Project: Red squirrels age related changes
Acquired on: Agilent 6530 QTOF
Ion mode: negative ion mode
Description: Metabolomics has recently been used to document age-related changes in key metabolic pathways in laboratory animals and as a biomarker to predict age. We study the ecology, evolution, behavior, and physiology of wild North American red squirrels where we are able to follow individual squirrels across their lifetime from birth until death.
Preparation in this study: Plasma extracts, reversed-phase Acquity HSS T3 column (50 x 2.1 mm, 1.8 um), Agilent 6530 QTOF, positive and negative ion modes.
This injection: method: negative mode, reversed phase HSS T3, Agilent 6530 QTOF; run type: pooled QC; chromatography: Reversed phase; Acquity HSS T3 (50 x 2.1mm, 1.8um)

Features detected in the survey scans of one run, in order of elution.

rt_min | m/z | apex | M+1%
1.44 | 239.013 | 1.4e3 | -
1.45 | 222.989 | 6.6e3 | -
1.45 | 202.071 | 1.7e3 | -
1.46 | 255.821 | 3.4e3 | -
1.46 | 142.050 | 2.1e3 | -
1.46 | 259.815 | 1.3e3 | -
1.47 | 197.807 | 5.3e3 | -
1.47 | 227.905 | 1.3e3 | -
1.47 | 130.051 | 8.5e3 | -
1.49 | 167.034 | 1.4e3 | -
1.51 | 145.057 | 2.6e3 | -
1.52 | 292.926 | 2.7e3 | 15
1.52 | 160.998 | 6.9e3 | -
1.52 | 256.115 | 5.1e3 | -
1.52 | 283.157 | 2.1e3 | -
1.53 | 283.102 | 4.4e3 | 12
1.53 | 162.995 | 2.9e3 | -
1.53 | 204.086 | 1.9e3 | -
1.53 | 244.051 | 1.3e3 | -
1.54 | 73.030 | 5.7e3 | -
1.54 | 139.015 | 2.0e3 | -
1.54 | 389.186 | 1.5e3 | -
1.54 | 324.096 | 1.3e3 | -
1.54 | 282.081 | 1.3e3 | -
1.55 | 243.064 | 3.7e3 | -
1.55 | 115.039 | 1.5e3 | -
1.55 | 253.091 | 1.5e3 | -
1.55 | 318.080 | 1.4e3 | -
1.56 | 239.020 | 2.0e3 | -
1.57 | 143.035 | 1.5e3 | -
1.57 | 172.053 | 1.3e3 | -
1.58 | 133.049 | 3.3e3 | -
1.58 | 359.099 | 2.9e3 | 28
1.59 | 290.930 | 3.0e3 | -
1.59 | 177.075 | 1.5e3 | -
1.60 | 172.059 | 1.4e3 | -
1.61 | 250.035 | 1.9e3 | -
1.61 | 165.037 | 1.8e3 | -
1.61 | 175.062 | 1.6e3 | -
1.61 | 260.047 | 1.6e3 | -
1.61 | 244.049 | 1.3e3 | -
1.62 | 205.036 | 9.5e3 | -
1.62 | 255.959 | 3.4e3 | -
1.62 | 188.047 | 3.2e3 | -
1.62 | 174.077 | 3.0e3 | -
1.62 | 257.956 | 2.2e3 | -
1.62 | 159.029 | 2.2e3 | -
1.62 | 282.083 | 1.8e3 | -
1.62 | 266.058 | 1.7e3 | -
1.62 | 310.148 | 1.6e3 | -
1.62 | 306.051 | 1.6e3 | -
1.62 | 264.051 | 1.5e3 | -
1.62 | 147.064 | 6.8e3 | 9
1.62 | 283.161 | 3.1e3 | 15
1.62 | 226.074 | 1.8e3 | -
1.63 | 263.043 | 8.1e3 | -
1.63 | 164.835 | 5.0e3 | -
1.63 | 265.042 | 3.4e3 | -
1.63 | 420.148 | 1.7e3 | -
1.63 | 318.074 | 1.4e3 | -
1.63 | 276.017 | 1.3e3 | -
1.63 | 158.845 | 1.3e3 | -
1.64 | 145.052 | 2.1e3 | -
1.64 | 183.035 | 1.4e3 | -
1.65 | 244.044 | 1.5e3 | -
1.65 | 199.074 | 1.4e3 | -
1.71 | 157.012 | 1.8e3 | -
1.71 | 265.045 | 1.7e3 | -
1.72 | 199.804 | 2.6e3 | -
1.72 | 128.054 | 1.8e3 | -
1.72 | 195.810 | 4.6e3 | -
1.72 | 273.073 | 3.5e3 | 14
1.72 | 227.068 | 1.9e3 | -
1.73 | 265.043 | 1.7e3 | -
1.73 | 213.890 | 1.3e3 | -
1.79 | 227.904 | 3.0e3 | -
1.79 | 229.902 | 1.8e3 | 26
1.79 | 312.095 | 1.7e3 | -
1.80 | 302.069 | 1.8e3 | -
1.81 | 219.077 | 1.9e3 | -
1.82 | 371.121 | 8.3e3 | 20
1.82 | 393.102 | 5.2e3 | 19
1.83 | 203.055 | 2.6e3 | -
1.86 | 403.048 | 3.1e3 | -
1.86 | 379.084 | 2.1e3 | -
1.86 | 326.035 | 1.6e3 | -
1.87 | 826.216 | 1.8e3 | 35
1.87 | 573.127 | 1.6e3 | 30
1.87 | 268.221 | 1.5e3 | -
1.87 | 617.091 | 1.4e3 | -
1.87 | 387.023 | 9.0e3 | 14
1.87 | 282.084 | 6.4e3 | -
1.87 | 593.112 | 5.7e3 | 28
1.87 | 825.217 | 4.9e3 | 43
1.87 | 550.165 | 3.1e3 | 29
1.87 | 625.121 | 2.9e3 | 23
1.87 | 427.916 | 2.7e3 | 17
1.87 | 655.104 | 2.4e3 | 30
1.87 | 391.940 | 1.9e3 | 39
1.87 | 318.062 | 1.6e3 | -
